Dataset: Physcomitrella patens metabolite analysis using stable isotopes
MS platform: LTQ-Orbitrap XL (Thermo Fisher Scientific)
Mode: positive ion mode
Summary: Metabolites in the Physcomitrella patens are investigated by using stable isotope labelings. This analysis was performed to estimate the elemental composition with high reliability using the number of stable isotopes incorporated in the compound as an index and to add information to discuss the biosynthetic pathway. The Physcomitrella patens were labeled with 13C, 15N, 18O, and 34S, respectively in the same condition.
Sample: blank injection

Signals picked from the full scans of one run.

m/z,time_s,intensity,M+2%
269.138,1462,2.8e3,-
101.060,1462,2.7e3,-
202.144,1465,7.4e3,-
110.522,1465,6.4e3,-
243.141,1465,5.8e3,-
261.151,1465,3.2e3,-
333.104,1465,3.2e3,-
191.071,1465,2.7e3,-
578.791,1467,2.8e3,-
507.165,1470,4.6e3,-
308.207,1473,4.1e3,-
479.118,1481,1.7e4,-
158.005,1481,4.1e3,-
477.154,1483,9.4e3,-
287.233,1486,4.6e3,-
278.178,1488,4.0e3,-
324.202,1491,6.8e3,-
448.272,1491,3.6e3,-
110.522,1496,9.1e3,-
294.191,1496,7.4e3,-
238.165,1496,5.9e3,-
266.160,1496,4.7e3,-
261.151,1496,2.9e3,-
221.138,1499,4.2e3,-
153.055,1499,3.3e3,-
112.018,1501,1.3e4,-
187.115,1501,1.2e4,-
390.212,1501,4.7e3,-
150.048,1501,2.8e3,-
189.094,1501,2.7e3,-
111.117,1504,2.8e3,-
373.128,1507,2.7e4,-
524.270,1507,7.3e3,-
391.139,1509,4.9e3,-
211.169,1509,2.9e3,-
145.122,1512,8.5e3,-
127.112,1512,6.2e3,-
306.209,1512,4.6e3,-
200.991,1512,3.9e3,-
109.101,1512,3.6e3,-
352.197,1512,2.8e3,-
358.295,1512,2.8e3,-
343.118,1515,2.7e4,-
419.264,1515,9.2e3,-
110.522,1515,7.9e3,-
477.155,1517,5.8e3,-
239.200,1517,2.9e3,-
177.112,1520,2.3e4,-
194.139,1520,7.3e3,-
261.151,1520,2.8e3,-
250.051,1522,1.3e4,-
123.080,1522,3.2e3,-
186.959,1522,3.0e3,-
265.972,1525,2.1e4,-
237.019,1525,1.1e4,-
152.017,1525,5.9e3,-
128.107,1525,3.5e3,-
300.025,1525,3.1e3,-
357.062,1528,2.8e4,12
167.055,1528,2.5e4,-
252.046,1528,2.3e4,-
278.046,1528,1.6e4,-
517.264,1528,1.1e4,-
150.044,1528,1.0e4,-
333.104,1528,7.1e3,-
144.031,1528,6.4e3,-
184.082,1528,5.7e3,-
320.031,1528,5.6e3,-
315.093,1528,5.3e3,-
325.009,1528,3.9e3,-
191.071,1528,3.6e3,-
406.924,1528,3.6e3,-
255.030,1528,3.1e3,-
283.983,1528,3.1e3,-
494.260,1530,3.0e4,-
477.233,1530,1.4e4,-
246.170,1530,1.2e4,-
283.024,1530,1.1e4,-
324.069,1530,3.1e3,-
287.149,1530,2.9e3,-
387.220,1530,2.8e3,-
579.025,1530,2.7e3,-
149.060,1533,3.3e4,-
295.096,1533,1.8e4,-
274.201,1533,7.7e3,-
211.133,1533,4.8e3,-
628.195,1536,1.5e4,-
195.993,1536,7.9e3,-
630.191,1536,4.9e3,-
322.222,1536,3.3e3,-
340.197,1536,2.8e3,-
244.154,1536,2.7e3,-
417.118,1538,7.9e3,-
218.139,1538,3.2e3,-
286.165,1538,3.2e3,-
300.181,1541,3.8e3,-
579.179,1541,2.8e3,-
148.018,1541,2.7e3,-
272.149,1543,3.8e3,-
368.228,1543,3.4e3,-
404.246,1543,2.9e3,-
171.102,1546,7.4e3,-
295.102,1546,5.5e3,-
167.070,1546,3.8e3,-
127.506,1546,2.8e3,-
292.212,1546,2.7e3,-
524.140,1549,2.7e4,-
112.018,1549,2.2e4,-
303.884,1549,1.5e4,-
228.986,1549,4.7e3,-
233.980,1549,3.2e3,-
145.930,1549,3.0e3,-
260.149,1549,2.9e3,-
230.985,1549,2.8e3,-
218.024,1549,2.7e3,-
102.128,1554,5.4e3,-
343.118,1554,4.6e3,-
197.659,1554,3.8e3,-
174.128,1556,1.2e4,-
149.060,1556,6.6e3,-
202.144,1556,4.4e3,-
426.233,1556,3.6e3,-
417.377,1556,3.0e3,-
412.254,1556,2.7e3,-
352.233,1559,8.7e3,-
113.017,1559,3.2e3,-
225.043,1559,2.7e3,-
823.341,1562,1.2e4,-
369.118,1564,6.3e3,-
231.159,1564,3.1e3,-
247.144,1567,2.0e4,-
208.191,1567,1.9e4,-
107.070,1567,1.7e4,-
466.265,1570,7.4e3,-
194.175,1570,5.8e3,-
579.076,1570,3.4e3,-
348.347,1570,2.9e3,-
310.222,1572,3.1e3,-
118.042,1572,2.7e3,-
807.344,1575,6.9e3,-
367.193,1575,5.0e3,-
640.318,1578,3.7e3,-
122.096,1580,2.8e3,-
580.333,1583,3.0e3,-
292.194,1585,3.6e3,-
197.658,1588,3.6e3,-
578.919,1588,2.7e3,-
235.154,1591,1.2e4,-
110.522,1591,7.3e3,-
197.117,1591,3.4e3,-
510.176,1591,3.2e3,-
394.207,1591,3.1e3,-
326.254,1593,1.3e4,-
252.181,1593,6.6e3,-
306.264,1593,4.3e3,-
280.212,1593,3.6e3,-
259.172,1593,3.5e3,-
309.227,1596,1.7e4,-
302.196,1596,9.4e3,-
274.165,1596,9.0e3,-
260.089,1596,5.7e3,-
228.986,1596,2.8e3,-
112.018,1599,1.4e4,-
288.181,1599,6.3e3,-
257.138,1599,4.2e3,-
200.991,1599,2.8e3,-
342.300,1601,5.3e3,-
185.117,1601,4.8e3,-
303.086,1606,3.2e4,-
304.175,1609,8.3e3,-
197.660,1609,3.8e3,-
188.622,1609,3.0e3,-
188.634,1609,2.7e3,-
229.141,1611,1.7e4,-
133.086,1611,1.6e4,-
207.156,1611,1.2e4,-
145.122,1611,1.1e4,-
198.149,1611,7.7e3,-
207.154,1611,7.5e3,-
260.186,1611,7.4e3,-
207.168,1611,7.4e3,-
207.165,1611,6.3e3,-
207.150,1611,6.1e3,-
224.195,1611,5.7e3,-
207.152,1611,5.5e3,-
224.192,1611,4.8e3,-
224.177,1611,4.7e3,-
472.257,1611,3.8e3,-
188.630,1611,3.0e3,-
188.636,1611,2.9e3,-
188.635,1611,2.9e3,-
188.626,1611,2.8e3,-
578.705,1611,2.7e3,-
130.086,1611,2.7e3,-
216.159,1614,3.1e4,-
525.176,1614,1.0e4,-
294.228,1614,5.4e3,-
245.115,1614,4.8e3,-
280.248,1614,3.9e3,-
224.182,1616,8.6e3,-
224.190,1616,8.4e3,-
207.167,1616,4.7e3,-
207.163,1619,9.3e3,-
173.117,1619,3.4e3,-
228.986,1621,3.9e3,-
303.086,1624,9.0e3,-
245.988,1629,1.9e4,-
197.993,1629,5.4e3,-
127.506,1629,4.9e3,-
233.980,1629,3.3e3,-
289.043,1631,2.4e4,-
184.961,1631,2.1e4,-
187.957,1631,7.2e3,-
228.986,1631,7.0e3,-
186.981,1631,6.5e3,-
186.952,1631,5.4e3,-
250.991,1631,5.4e3,-
113.017,1631,4.3e3,-
158.964,1631,3.5e3,-
398.239,1631,2.8e3,-
145.930,1631,2.7e3,-
477.155,1634,7.0e3,-
495.165,1634,5.9e3,-
304.892,1634,5.4e3,-
405.154,1634,4.7e3,-
237.148,1634,3.0e3,-
387.144,1637,2.2e4,-
303.884,1639,3.2e4,-
204.967,1639,2.6e4,-
149.956,1639,2.3e4,-
112.018,1639,2.3e4,-
184.986,1639,1.8e4,-
610.213,1639,1.0e4,-
176.972,1639,1.0e4,-
170.469,1639,8.4e3,-
217.998,1639,7.2e3,-
262.165,1639,6.3e3,-
200.991,1639,5.7e3,-
139.988,1639,3.2e3,-
578.688,1642,3.6e3,-
324.238,1642,3.5e3,-
107.506,1644,3.3e3,-
129.127,1647,1.7e4,-
111.117,1647,3.5e3,-
572.213,1647,3.3e3,-
147.138,1647,2.9e3,-
537.176,1650,7.2e3,-
998.400,1650,5.8e3,-
422.275,1650,2.9e3,-
268.212,1652,8.8e3,-
283.225,1655,2.8e3,-
102.536,1658,3.4e3,-
357.133,1663,1.3e4,-
229.143,1663,4.2e3,-
542.202,1671,4.8e3,-
141.091,1671,4.1e3,-
272.186,1671,3.9e3,-
275.167,1671,3.5e3,-
213.160,1671,2.8e3,-
344.207,1671,2.8e3,-
507.165,1673,2.9e4,-
215.128,1673,3.3e3,-
258.170,1673,3.0e3,-
183.078,1676,1.2e4,-
110.522,1676,7.6e3,-
244.154,1676,5.0e3,-
110.008,1676,4.8e3,-
255.243,1676,3.0e3,-
112.018,1679,1.3e4,-
172.956,1679,4.2e3,-
182.139,1679,2.7e3,-
211.169,1679,2.7e3,-
183.988,1681,4.7e3,-
578.723,1681,3.0e3,-
271.209,1681,2.8e3,-
262.201,1684,5.1e3,-
327.123,1689,8.4e3,-
356.233,1689,3.2e3,-
359.113,1702,6.6e3,-
201.131,1705,1.2e4,-
246.134,1705,4.8e3,-
157.086,1705,2.9e3,-
207.985,1705,2.8e3,-
794.314,1708,6.9e3,-
184.961,1710,2.9e4,-
201.008,1710,2.7e4,-
184.986,1710,2.3e4,-
156.966,1710,1.6e4,-
259.050,1710,9.8e3,-
187.957,1710,9.8e3,-
236.939,1710,9.3e3,-
176.972,1710,9.3e3,-
111.522,1710,8.2e3,-
225.988,1710,7.7e3,-
197.993,1710,7.2e3,-
217.998,1710,6.8e3,-
242.035,1710,5.8e3,-
145.930,1710,5.3e3,-
181.988,1710,4.2e3,-
190.951,1710,3.9e3,-
218.023,1710,3.8e3,-
139.988,1710,3.7e3,-
109.522,1710,3.4e3,-
113.017,1710,3.1e3,-
127.506,1710,3.0e3,-
100.510,1713,9.8e3,-
245.993,1713,5.7e3,-
578.678,1713,3.8e3,-
289.043,1713,3.2e3,-
702.213,1713,2.9e3,-
578.746,1716,3.0e3,-
292.212,1716,2.9e3,-
243.159,1716,2.8e3,-
371.225,1718,9.6e3,-
273.188,1718,3.3e3,-
432.277,1721,3.8e3,-
313.107,1721,3.2e3,-
257.157,1726,5.8e3,-
197.657,1726,4.3e3,-
225.148,1726,2.7e3,-
290.196,1731,9.9e3,-
273.170,1731,7.1e3,-
304.212,1734,6.7e3,-
562.322,1734,4.2e3,-
279.180,1734,2.8e3,-
318.228,1736,1.3e4,-
303.884,1736,1.3e4,-
296.207,1736,4.5e3,-
351.198,1736,3.6e3,-
274.201,1739,6.6e3,-
348.238,1742,5.6e3,-
389.235,1742,4.7e3,-
404.246,1742,4.2e3,-
271.172,1744,5.6e3,-
276.217,1744,4.2e3,-
278.196,1744,3.2e3,-
382.280,1744,2.9e3,-
550.286,1747,1.2e4,-
533.259,1747,7.6e3,-
232.191,1747,6.1e3,-
239.128,1747,3.7e3,-
320.225,1749,4.1e3,-
367.269,1752,3.0e3,-
271.190,1752,3.0e3,-
212.164,1755,2.2e4,-
275.233,1755,1.6e4,-
689.223,1755,3.2e3,-
384.296,1757,6.8e3,-
112.018,1760,3.3e4,-
303.884,1760,2.5e4,-
184.961,1760,2.1e4,-
201.008,1760,1.8e4,-
156.966,1760,1.2e4,-
236.939,1760,9.1e3,-
100.510,1760,8.6e3,-
259.050,1760,8.4e3,-
128.951,1760,7.7e3,-
225.987,1760,6.7e3,-
228.986,1760,6.7e3,-
111.522,1760,6.1e3,-
197.992,1760,5.6e3,-
271.087,1760,3.6e3,-
184.112,1760,3.3e3,-
171.992,1760,3.0e3,-
218.024,1760,2.8e3,-
127.506,1760,2.8e3,-
241.143,1762,3.5e3,-
347.298,1762,3.2e3,-
369.209,1770,6.0e3,-
478.265,1773,1.9e4,-
110.522,1773,6.5e3,-
307.102,1773,3.7e3,-
325.249,1778,1.1e4,-
562.322,1778,7.4e3,-
288.217,1781,5.7e3,-
183.988,1781,3.9e3,-
472.257,1781,3.5e3,-
292.212,1781,2.7e3,-
289.183,1786,3.0e3,-
706.249,1789,3.6e3,-
671.212,1791,5.2e3,-
171.102,1791,3.3e3,-
673.480,1791,2.9e3,-
274.159,1791,2.8e3,-
659.212,1794,5.7e3,-
197.656,1794,4.3e3,-
225.185,1794,2.8e3,-
257.222,1797,2.2e4,-
200.164,1797,8.0e3,-
330.227,1797,2.8e3,-
231.159,1797,2.7e3,-
374.217,1799,3.8e3,-
301.165,1799,3.2e3,-
286.201,1799,2.9e3,-
245.222,1799,2.7e3,-
293.196,1802,1.4e4,-
310.222,1802,1.1e4,-
110.522,1802,7.0e3,-
324.238,1802,3.4e3,-
578.816,1802,3.3e3,-
